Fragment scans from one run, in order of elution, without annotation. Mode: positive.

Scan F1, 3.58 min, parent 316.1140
79.102 55
105.069 67
119.089 51
147.082 45
154.022 67
156.015 47
159.080 71
167.040 54
196.109 63
197.080 46
201.124 64
259.054 48
260.045 100
261.064 51
262.060 70
272.053 47
287.226 48
300.084 71

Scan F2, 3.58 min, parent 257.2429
76.896 61
96.963 45
98.974 45
141.990 29
168.091 38
170.963 56
171.103 58
177.130 46
183.106 33
184.109 47
185.120 81
190.791 41
195.104 41
198.129 100
200.926 39
202.102 40
220.936 43
226.132 29

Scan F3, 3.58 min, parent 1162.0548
181.052 48
194.046 35
220.827 21
226.947 21
238.143 26
239.132 23
241.071 100
245.079 24
277.132 21
299.212 26
393.304 21
397.162 20
459.124 25
569.347 23
651.914 23
836.633 22
898.491 25
955.152 20

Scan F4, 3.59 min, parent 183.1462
91.014 32
97.953 42
97.970 42
98.984 100
99.016 47
101.947 28
116.968 20
123.000 46
157.018 38
165.065 31
169.068 38
175.028 18

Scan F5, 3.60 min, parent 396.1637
66.000 10
87.957 11
123.031 12
123.120 12
130.102 12
138.961 11
146.026 70
147.026 16
153.073 10
179.104 13
189.066 100
190.011 11
190.065 11
195.068 10
208.110 22
208.134 10
211.174 11
248.955 14

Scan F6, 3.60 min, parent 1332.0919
107.961 20
133.981 20
241.076 19
301.119 17
387.664 19
411.106 100
412.118 26
413.101 54
413.288 27
414.090 17
414.118 33
414.495 17
651.793 21
943.961 18
944.027 20
944.069 41
958.939 19
1074.482 20

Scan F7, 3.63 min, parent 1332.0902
410.505 11
411.053 13
411.107 100
412.115 12
413.093 27
413.268 13
414.107 19
429.112 12
633.272 13
697.156 11
702.880 12
778.109 13
846.536 17
852.139 12
909.400 11
943.968 18
943.993 14
959.728 18

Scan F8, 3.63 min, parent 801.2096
138.048 62
156.008 30
238.216 37
255.199 40
258.008 32
310.229 41
389.689 42
409.332 38
411.108 99
412.113 60
413.107 100
415.285 47
440.337 41
472.860 34
514.076 36
631.240 50
636.261 44
743.160 37

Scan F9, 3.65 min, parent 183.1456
98.053 38
98.983 100
113.963 38
114.953 45
116.957 32
116.984 50
118.866 13
124.993 40
136.927 30
141.962 36

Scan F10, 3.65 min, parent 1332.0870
185.118 14
410.295 18
411.109 100
412.117 14
413.096 33
413.267 31
414.093 15
415.325 15
418.148 20
578.722 20
718.735 24
765.176 15
868.807 17
904.191 17
908.085 16
960.406 14
1069.606 16
1116.422 24

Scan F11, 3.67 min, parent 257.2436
100.034 46
113.870 45
135.015 57
144.073 57
145.052 41
159.095 41
161.001 49
170.100 45
171.095 44
179.019 41
180.917 44
184.109 55
196.111 100
198.130 47
210.065 45
224.984 44
236.949 43
239.028 52

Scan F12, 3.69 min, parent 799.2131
177.854 55
300.891 36
361.999 71
411.107 100
412.121 67
413.095 87
413.273 38
452.130 48
487.101 38
493.854 37
494.062 40
513.810 44
553.141 40
625.472 45
644.758 41
703.851 38
739.328 41
782.461 36

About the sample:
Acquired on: maXis
Preparation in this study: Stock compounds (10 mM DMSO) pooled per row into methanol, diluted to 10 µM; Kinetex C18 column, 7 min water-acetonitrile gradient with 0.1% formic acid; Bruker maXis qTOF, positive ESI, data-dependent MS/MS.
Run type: standard
Extract: methanol
Dose: 10 µM
Data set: NIH Pharmacologically Active Library
